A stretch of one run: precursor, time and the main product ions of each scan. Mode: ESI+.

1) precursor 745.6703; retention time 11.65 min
Major [over 50%]: 709.720
Moderate [10 to 50%]: 710.725
Minor [up to 10%]: 693.685,227.054,631.727,457.048,633.743,704.391,202.044,703.847,239.200,363.101,307.036,522.855,698.539,709.818,311.072,523.256,581.130,616.799,743.958,133.048,411.222,551.444,593.703,182.157,355.078,447.105

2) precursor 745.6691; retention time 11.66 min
Major [over 50%]: 709.720
Moderate [10 to 50%]: 227.057,710.728,693.696
Minor [up to 10%]: 107.000,709.815,543.038,710.602,694.693,743.963,481.549,494.779,543.209,266.088,431.079,545.206,363.097,744.027,201.050,471.143,508.821,582.109,431.119,470.776,496.818,691.987,405.172,523.574

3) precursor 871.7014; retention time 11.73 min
Major [over 50%]: 593.559,227.058,592.554
Moderate [10 to 50%]: 533.512,363.101,635.189,594.568,431.121,159.038,534.510,228.061,161.176,802.737,208.208,520.487,437.410,569.174
Minor [up to 10%]: 295.080,473.498,770.114,209.146,431.179,593.097,293.103,655.542,760.873,296.076,583.537

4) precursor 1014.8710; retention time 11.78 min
Major [over 50%]: 1013.197
Moderate [10 to 50%]: 227.058,349.300,446.396,955.158,953.137,367.314,716.948,406.386,960.139,1012.237,316.326,785.889,948.013,958.125,159.036,745.200,840.950,281.236,703.195
Minor [up to 10%]: 389.358,308.382,257.205,393.368,755.506,239.212,285.240,848.504

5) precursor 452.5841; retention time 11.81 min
Major [over 50%]: 114.110,246.997,385.363,387.186,450.383,450.711,193.171,423.451,446.181,163.151,337.005,317.070,353.438,450.455,217.021

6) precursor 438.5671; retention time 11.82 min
Major [over 50%]: 293.854,389.901,227.061,233.015,239.049,363.243,394.233,133.048,304.987

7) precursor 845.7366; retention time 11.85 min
Major [over 50%]: 844.056,279.221,843.056,673.789,785.971,227.060,733.835,280.226
Moderate [10 to 50%]: 261.198,786.980,235.207,297.237,787.981,499.140,251.209,561.616,431.122,786.322,243.042,251.242,207.202,734.849,615.166,233.195,183.119,312.079,281.235,160.039

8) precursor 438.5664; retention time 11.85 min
Major [over 50%]: 227.089,261.280,135.063,221.217,103.007,371.305,129.151,277.272,320.957,301.327,307.768,435.204,165.090,301.144,372.360
Moderate [10 to 50%]: 371.331

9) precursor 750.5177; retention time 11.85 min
Major [over 50%]: 709.724
Moderate [10 to 50%]: 711.724,710.725,748.939,712.726,747.940,227.059,635.753,159.039
Minor [up to 10%]: 693.683,523.586,713.726,363.094,694.700,747.861,323.774,653.625,158.915,748.031,521.557,546.852,467.726,173.062,524.584,711.625,525.591,709.274,748.890

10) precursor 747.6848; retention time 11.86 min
Major [over 50%]: 709.724
Moderate [10 to 50%]: 710.731,711.725,227.059,635.768,159.038
Minor [up to 10%]: 431.131,363.098,405.121,637.753,745.912,237.786,725.489,134.042,475.460,455.515,710.951,135.065,709.826,714.363,337.075,353.068,447.503,505.560,637.601,679.890,253.006,636.757

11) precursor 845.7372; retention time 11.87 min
Major [over 50%]: 279.222,785.973,786.972,297.241,227.060,844.063,733.855
Moderate [10 to 50%]: 843.056,673.794,674.790,734.859,561.620,173.986,103.939,697.815,730.885,397.972,431.132,161.175,280.226,371.169,159.036,733.919,233.197,782.579,217.184,273.823,306.322

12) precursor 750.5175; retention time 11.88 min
Major [over 50%]: 709.730,711.729
Moderate [10 to 50%]: 710.733,747.944,748.945,712.734,227.060,635.763
Minor [up to 10%]: 693.683,431.134,483.583,243.047,747.204,495.814,363.105,401.040,494.806,524.591,263.261,447.371,407.159,521.555,567.089,653.653,367.084,229.065,410.988,656.629

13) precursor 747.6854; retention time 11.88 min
Major [over 50%]: 709.728,711.724
Moderate [10 to 50%]: 710.732,227.061,745.182,695.671,636.768,745.923,489.445,473.169
Minor [up to 10%]: 653.622,521.564,475.178,159.042,407.947,487.426,712.736,465.462,224.264,635.749,331.222,331.303,691.958,701.912,525.121,561.075,407.151,565.085

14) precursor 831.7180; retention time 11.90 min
Major [over 50%]: 719.814,227.059,720.821,217.026,721.825
Moderate [10 to 50%]: 607.636,763.098,826.189,342.121,465.521,662.082,355.069,693.204,222.259,619.977,773.842,359.306,733.653,173.222,228.059,646.738,220.021,463.085,532.155,685.786,335.390,754.833,771.219

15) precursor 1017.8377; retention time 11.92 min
Major [over 50%]: 349.296,1016.214,1015.204
Moderate [10 to 50%]: 303.266,227.059,1014.206,350.295,367.314,959.133,331.281,431.110,321.282,958.129,370.334,845.941,326.275,333.288,1013.205,432.123,957.161,675.133,720.023,955.170,159.040,346.337,385.340,287.265,631.407

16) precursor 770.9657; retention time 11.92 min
Major [over 50%]: 227.060
Moderate [10 to 50%]: 499.143,431.123,567.163,363.103,159.040,635.187,703.195
Minor [up to 10%]: 296.851,473.356,335.035,650.741,764.189,199.782,217.214,364.093,107.005,696.748,328.238,497.170,228.055,244.055,606.202,295.067,517.504,597.300,279.207,586.871

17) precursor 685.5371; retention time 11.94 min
Major [over 50%]: 227.059
Moderate [10 to 50%]: 431.123,159.038,665.781,683.765,635.195,682.956,630.767,501.691,541.136,669.136,312.089,509.026

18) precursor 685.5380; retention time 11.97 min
Major [over 50%]: 685.772

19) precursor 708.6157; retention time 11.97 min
Major [over 50%]: 495.507,663.778
Moderate [10 to 50%]: 551.595,496.508,664.781,439.413,552.600,607.692
Minor [up to 10%]: 497.513,227.058,608.696,440.422,665.785,553.600,383.322,705.822,207.240,496.675,371.340,609.694,706.468,544.458,440.491,431.128,666.784,554.800,663.424,142.188

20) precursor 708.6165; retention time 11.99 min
Major [over 50%]: 663.781,495.509
Moderate [10 to 50%]: 664.784,551.600,496.513,607.687,552.603,439.418,440.420,665.784,608.697
Minor [up to 10%]: 497.516,553.612,227.062,363.353,363.109,687.815,383.322,704.768,441.417,706.811,706.489,406.417,495.604,664.878,670.828,433.162,471.560

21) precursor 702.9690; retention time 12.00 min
Major [over 50%]: 431.126,227.061,159.041,495.510,663.777
Moderate [10 to 50%]: 499.149,363.106,551.602,295.081,432.141,685.760,699.832,439.423,607.693,686.779,363.353,152.835,297.156,301.115,229.072,365.138,494.794
Minor [up to 10%]: 198.180,433.140,405.214,502.163,670.296,112.100

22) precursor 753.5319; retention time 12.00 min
Major [over 50%]: 685.775
Moderate [10 to 50%]: 686.777,709.730,712.746,711.729,710.735,687.783,227.064,688.774,159.043
Minor [up to 10%]: 749.927,353.078,710.123,163.023,363.106,269.104,422.490,685.240,567.427,494.865,686.531,692.777,217.032,686.924,709.796,669.786,691.745,713.752

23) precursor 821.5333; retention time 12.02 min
Major [over 50%]: 685.606,686.607
Moderate [10 to 50%]: 227.006,389.358,363.014
Minor [up to 10%]: 162.152,163.159,391.391,448.029,685.991,818.336,70.980,311.095,158.128,229.010,295.011,550.573,818.852,679.646,561.882,133.104,160.147,686.195,235.153,299.307,567.013,759.416,532.527

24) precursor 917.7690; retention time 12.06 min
Major [over 50%]: 227.035
Moderate [10 to 50%]: 351.243,333.223,915.022,305.215,916.016,857.945,287.204,431.077,293.283,845.930,363.068,664.695,407.326,747.798,622.523,575.663,562.502,838.197,203.181,686.700,915.149,427.277,288.219,913.903,247.192,913.971,603.616

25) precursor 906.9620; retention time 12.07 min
Major [over 50%]: 227.039
Moderate [10 to 50%]: 363.065,903.913,904.916,431.079,885.889,703.132,567.107,635.119,771.138,159.025,249.245,295.053,839.174,704.132,853.866,827.853,520.482
Minor [up to 10%]: 229.038,573.661,687.103,358.187,759.559,489.468,504.454,533.437,146.169,221.216

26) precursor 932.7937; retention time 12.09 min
Major [over 50%]: 503.462,693.593
Moderate [10 to 50%]: 227.049,930.088,504.460,929.084,694.596,607.514,362.311,931.091,649.573,363.076,871.993,606.547,608.521,563.505,635.150,929.580,277.234,323.250,431.103,904.937,873.000,259.189,557.098,695.608,452.717,490.536

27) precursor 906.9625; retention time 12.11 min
Major [over 50%]: 227.059,904.998
Moderate [10 to 50%]: 885.975,431.122,903.992,886.970,826.939,635.176,703.205,499.135,363.097,159.037,591.555,855.955,809.918,770.517,771.226,520.495,810.952,704.222,381.382,487.478,887.070,567.163,703.303,903.576,659.753,142.032

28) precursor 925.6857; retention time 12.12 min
Major [over 50%]: 227.058,363.106,261.266,159.038,816.944,924.145
Moderate [10 to 50%]: 567.164,263.246,871.109,869.084,814.934,923.462,815.947,922.073,578.560,922.438,872.044,344.329,431.122,309.134,330.393,293.236,403.136,160.041,263.206,361.321,264.257,277.245

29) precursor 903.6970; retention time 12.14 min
Major [over 50%]: 227.060
Moderate [10 to 50%]: 885.980,886.980,635.182,363.106,703.197,826.935,825.923,499.143,771.230,833.004,431.119,591.548,831.995,854.937,159.039,503.488,834.005,853.939,902.110,486.433
Minor [up to 10%]: 516.497,807.909,839.258,867.958,839.234,900.108,809.923

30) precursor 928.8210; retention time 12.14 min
Major [over 50%]: 927.117
Moderate [10 to 50%]: 227.060,926.992,323.269,872.058,324.274,926.004,503.485,159.038,305.244,644.726,362.335,279.260,431.117,314.308,271.107,567.572,869.098,260.231,596.725,893.954,487.105,870.072,318.316
Minor [up to 10%]: 499.145,759.868,815.938,124.143

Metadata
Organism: Cyanobacteria
Instrument: maXis
Study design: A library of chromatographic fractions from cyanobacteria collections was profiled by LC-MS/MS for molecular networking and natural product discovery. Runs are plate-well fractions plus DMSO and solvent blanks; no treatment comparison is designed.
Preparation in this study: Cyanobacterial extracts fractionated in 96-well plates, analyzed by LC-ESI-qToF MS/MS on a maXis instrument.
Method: LC-ESI-qToF MS/MS, maXis
Data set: Cyanobacteria
MassIVE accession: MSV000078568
